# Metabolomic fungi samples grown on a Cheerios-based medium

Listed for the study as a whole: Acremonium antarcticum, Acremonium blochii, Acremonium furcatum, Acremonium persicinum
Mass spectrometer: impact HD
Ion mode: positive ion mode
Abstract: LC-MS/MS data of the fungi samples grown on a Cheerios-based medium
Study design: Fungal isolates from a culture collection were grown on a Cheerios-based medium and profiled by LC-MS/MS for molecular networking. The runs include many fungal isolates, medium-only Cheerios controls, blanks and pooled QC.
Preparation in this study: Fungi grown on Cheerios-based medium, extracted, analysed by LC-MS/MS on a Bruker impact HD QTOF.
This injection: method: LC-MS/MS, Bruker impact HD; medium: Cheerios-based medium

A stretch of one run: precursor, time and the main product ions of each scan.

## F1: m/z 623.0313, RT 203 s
n  mass  I(rel)
1  289.943  9
2  329.960  4
3  331.953  10
4  351.958  8
5  373.964  6
6  393.968  19
7  413.978  10
8  415.973  15
9  455.988  20
10  457.982  6
11  475.993  18
12  477.987  38
13  478.984  4
14  540.005  97
15  541.010  10
16  558.017  35
17  559.017  4
18  623.031  100

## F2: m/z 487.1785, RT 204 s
n  mass  I(rel)
1  123.041  28
2  209.077  29
3  227.073  21
4  241.089  22
5  266.093  21
6  279.103  63
7  303.101  25
8  307.106  24
9  309.072  24
10  321.107  21
11  325.091  21
12  337.123  24
13  339.104  21
14  365.122  100
15  366.125  36
16  381.153  29
17  405.155  46
18  423.163  44

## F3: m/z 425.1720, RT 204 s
n  mass  I(rel)
1  107.083  14
2  147.080  13
3  161.059  28
4  162.089  41
5  202.108  13
6  221.114  14
7  225.094  12
8  243.066  17
9  257.114  13
10  277.121  17
11  294.145  23
12  305.120  17
13  322.143  48
14  323.141  16
15  347.130  25
16  348.126  25
17  364.153  25
18  423.228  100

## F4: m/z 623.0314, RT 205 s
n  mass  I(rel)
1  289.944  4
2  331.954  8
3  351.960  6
4  393.971  18
5  413.978  9
6  415.972  9
7  455.986  12
8  457.980  4
9  475.992  20
10  477.989  31
11  478.992  5
12  540.007  81
13  541.006  6
14  558.017  29
15  623.033  100

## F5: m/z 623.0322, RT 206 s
n  mass  I(rel)
1  177.054  5
2  289.941  6
3  329.959  4
4  331.952  9
5  351.960  6
6  373.972  5
7  393.971  15
8  413.979  11
9  415.973  11
10  455.988  11
11  457.983  4
12  475.997  18
13  477.989  31
14  540.006  74
15  541.011  9
16  558.015  24
17  623.032  100

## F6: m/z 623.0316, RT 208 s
n  mass  I(rel)
1  269.939  4
2  289.942  6
3  331.952  8
4  351.958  6
5  393.969  15
6  413.977  9
7  415.973  9
8  455.987  18
9  457.981  4
10  475.995  14
11  477.991  32
12  478.989  4
13  540.007  83
14  541.009  9
15  558.018  29
16  559.013  4
17  623.033  100

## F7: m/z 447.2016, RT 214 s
n  mass  I(rel)
1  123.079  11
2  161.059  15
3  191.015  10
4  226.094  8
5  229.121  8
6  239.069  10
7  241.085  10
8  253.085  22
9  266.060  12
10  281.081  100
11  282.084  28
12  293.118  26
13  295.097  9
14  321.110  32
15  322.114  14
16  339.124  20
17  427.179  13
18  444.174  9

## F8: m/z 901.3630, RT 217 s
n  mass  I(rel)
1  370.092  7
2  398.088  26
3  399.091  6
4  469.124  9
5  545.156  16
6  546.160  5
7  582.210  5
8  641.211  5
9  658.242  11
10  701.283  5
11  729.278  15
12  730.280  5
13  788.281  10
14  789.288  6
15  873.366  11
16  874.373  6
17  899.367  5
18  901.364  100

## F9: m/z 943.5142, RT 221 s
n  mass  I(rel)
1  129.064  5
2  172.135  5
3  223.097  5
4  258.124  5
5  283.168  4
6  294.239  4
7  341.163  6
8  420.190  22
9  421.196  4
10  457.220  13
11  467.190  9
12  485.215  100
13  486.217  25
14  487.220  5
15  503.226  85
16  504.227  20
17  785.382  9
18  786.388  6

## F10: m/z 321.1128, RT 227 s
n  mass  I(rel)
1  135.079  3
2  138.032  3
3  150.031  4
4  163.073  4
5  165.054  57
6  166.025  5
7  166.060  5
8  181.049  100
9  182.053  8
10  184.034  3
11  219.064  4
12  223.094  5
13  236.069  6
14  251.091  41
15  252.095  5
16  259.096  3
17  272.068  4
18  287.089  4

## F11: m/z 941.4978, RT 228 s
n  mass  I(rel)
1  258.121  11
2  271.208  6
3  345.160  6
4  413.305  6
5  420.188  20
6  421.192  7
7  431.321  7
8  457.217  7
9  458.225  6
10  485.214  100
11  486.220  23
12  501.208  6
13  503.225  98
14  504.229  23
15  889.474  6
16  923.494  6
17  924.490  6
18  941.496  8

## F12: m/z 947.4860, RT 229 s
n  mass  I(rel)
1  123.040  3
2  181.083  2
3  197.080  3
4  205.067  2
5  209.078  3
6  341.158  3
7  413.302  4
8  420.184  2
9  432.314  3
10  485.218  4
11  486.223  3
12  487.215  3
13  503.229  6
14  504.232  3
15  929.471  4
16  945.358  2
17  945.472  51
18  947.484  100
